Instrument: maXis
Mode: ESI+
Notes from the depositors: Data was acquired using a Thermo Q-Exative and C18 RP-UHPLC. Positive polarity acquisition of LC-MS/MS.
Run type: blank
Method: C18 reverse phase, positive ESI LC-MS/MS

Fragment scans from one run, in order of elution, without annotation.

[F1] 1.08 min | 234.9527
mz	234.9512	198.9313	208.9322	186.9338	199.9335	216.9405	122.9706	83.0481	188.9506	218.9425
abundance	100	55	22	20	20	20	17	16	15	14

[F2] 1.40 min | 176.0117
mz	106.9914	156.9611	138.9606	158.9691	172.9588	118.9177	140.9647	63.0791	170.9637	130.9646
abundance	100	95	78	57	49	44	37	37	36	36

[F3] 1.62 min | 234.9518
mz	234.9516	216.9389	198.9327	158.9899	84.9613	101.0587	168.9238	194.9075	168.9729	217.9568
abundance	100	62	30	16	13	12	11	11	10	10

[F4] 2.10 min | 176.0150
mz	156.9649	140.9596	138.9522	134.9404	158.9719	120.9535	135.9873	97.9710	152.9940	104.0474
abundance	100	63	61	51	50	41	39	38	38	36

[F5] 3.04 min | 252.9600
mz	234.9513	198.9301	216.9395	252.9575	137.0023	235.9483	180.9183	172.9711	197.8969	238.9144
abundance	100	69	56	42	23	16	15	13	12	12

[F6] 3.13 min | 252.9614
mz	234.9519	198.9316	216.9443	140.9206	95.0883	224.9105	116.9979	199.9184	235.9463	243.9338
abundance	100	42	29	10	9	9	9	9	9	9

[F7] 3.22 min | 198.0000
mz	174.9769	156.9634	140.9593	176.9816	138.9547	175.9802	120.9514	134.9416	122.9495	139.9488
abundance	100	85	68	66	59	46	35	30	29	28

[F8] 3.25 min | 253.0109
mz	234.9507	198.9333	216.9438	233.9412	235.9565	162.9675	55.0119	129.9293	226.0337	159.0351
abundance	100	40	29	14	12	11	11	11	11	10

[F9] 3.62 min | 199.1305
mz	174.9738	156.9709	138.9550	120.9547	140.9596	158.9694	134.9438	157.9624	176.9783	122.9451
abundance	100	54	38	31	26	19	19	19	18	18

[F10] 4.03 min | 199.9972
mz	174.9729	156.9612	158.9697	120.9520	140.9572	176.9784	178.9745	152.9509	192.9862	138.9606
abundance	100	47	22	21	20	19	19	18	18	16

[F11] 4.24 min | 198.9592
mz	174.9723	138.9521	156.9635	176.9779	192.9827	158.9697	120.9517	140.9568	84.9578	115.9878
abundance	100	42	30	24	18	16	13	12	11	10

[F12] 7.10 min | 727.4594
mz	727.4608	286.9961	496.7912	319.1388	474.2948	491.9072	249.0774	333.1466	442.8109	670.7488
abundance	100	6	5	5	5	5	5	5	5	5

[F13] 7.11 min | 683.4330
mz	683.4317	407.2036	101.1188	355.3928	233.8380	478.8429	624.7798	304.1235	447.8155	183.1024
abundance	100	4	4	4	4	4	4	4	4	4

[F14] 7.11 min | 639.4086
mz	639.4079	438.4793	357.2273	339.2202	371.1234	277.1240	600.3036	389.8629	432.8239	233.0968
abundance	100	6	5	4	4	4	4	4	4	4

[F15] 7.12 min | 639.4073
mz	639.4076	506.2384	357.2282	375.2446	339.2136	390.8490	241.0272	171.0712	246.1247	383.8224
abundance	100	5	5	4	4	4	4	3	3	3

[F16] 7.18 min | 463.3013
mz	463.3023	385.1673	393.1883	112.0482	357.2371	142.0604	375.2712	421.1281	211.0541	401.1581
abundance	100	17	15	8	8	7	7	7	6	6

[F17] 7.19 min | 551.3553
mz	551.3560	345.2393	339.3840	323.2540	546.2993	339.2179	454.7967	395.8365	466.2575	227.1203
abundance	100	21	9	8	8	8	7	7	7	7

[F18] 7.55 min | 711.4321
mz	711.4263	226.9465	491.8238	392.8584	521.1517	547.9872	556.7522	397.9196	478.8650	158.0441
abundance	100	13	10	9	8	8	8	8	7	7

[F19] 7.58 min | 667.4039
mz	667.4015	397.1823	169.0920	592.6281	367.3494	614.6992	664.4227	482.7837	357.8632	333.8510
abundance	100	10	8	8	8	7	7	7	6	6

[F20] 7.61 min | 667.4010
mz	667.4024	305.2652	645.7730	301.1494	363.1171	415.4253	319.2206	401.2136	158.9673	425.8422
abundance	100	10	10	10	9	9	9	9	9	9

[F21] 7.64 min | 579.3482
mz	579.3511	301.1450	139.0367	490.9334	395.2433	353.8431	393.4668	301.8191	291.7949	338.9372
abundance	100	16	15	12	10	9	9	8	8	8

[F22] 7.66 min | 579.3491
mz	579.3491	301.1430	227.0842	576.4176	240.9149	120.0870	125.0585	291.1796	140.0464	216.0827
abundance	100	18	14	12	12	11	11	10	10	9

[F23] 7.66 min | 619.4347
mz	619.4409	540.0077	477.9874	475.9994	415.9721	351.9642	373.9709	558.0163	413.9777	455.9922
abundance	100	89	66	47	22	21	21	19	17	17

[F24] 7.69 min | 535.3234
mz	535.3245	303.1853	285.1734	533.3834	532.3890	304.1911	183.0659	262.9251	267.1605	343.2218
abundance	100	41	36	23	22	19	17	15	15	13

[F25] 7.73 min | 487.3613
mz	487.3634	343.8666	226.9525	244.8912	313.1971	421.8194	203.0705	369.1883	217.9366	223.9289
abundance	100	14	13	13	13	12	12	12	12	12

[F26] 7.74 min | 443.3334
mz	443.3348	341.2467	264.0382	345.8008	268.7527	118.0760	162.1413	365.0135	327.2296	252.9166
abundance	100	13	12	12	11	11	11	11	10	10

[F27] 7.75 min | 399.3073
mz	399.3079	355.2542	140.9914	205.0782	133.0661	314.8949	342.3677	135.1149	393.9755	211.1088
abundance	100	13	12	12	11	11	11	11	11	11

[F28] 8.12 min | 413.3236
mz	413.3224	235.0130	119.0827	85.1007	373.7745	410.4767	397.2061	339.1130	206.0673	313.2108
abundance	100	14	13	13	12	12	12	12	11	11

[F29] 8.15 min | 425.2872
mz	425.2888	240.9159	287.1916	226.0729	340.1572	324.3244	313.2059	65.0283	83.0193	107.0465
abundance	100	18	14	12	12	11	10	10	10	10

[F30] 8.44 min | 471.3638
mz	471.3640	469.3573	81.0674	158.9952	249.0765	159.0754	403.2712	255.0681	433.2341	299.2002
abundance	100	16	11	10	9	9	9	8	8	8
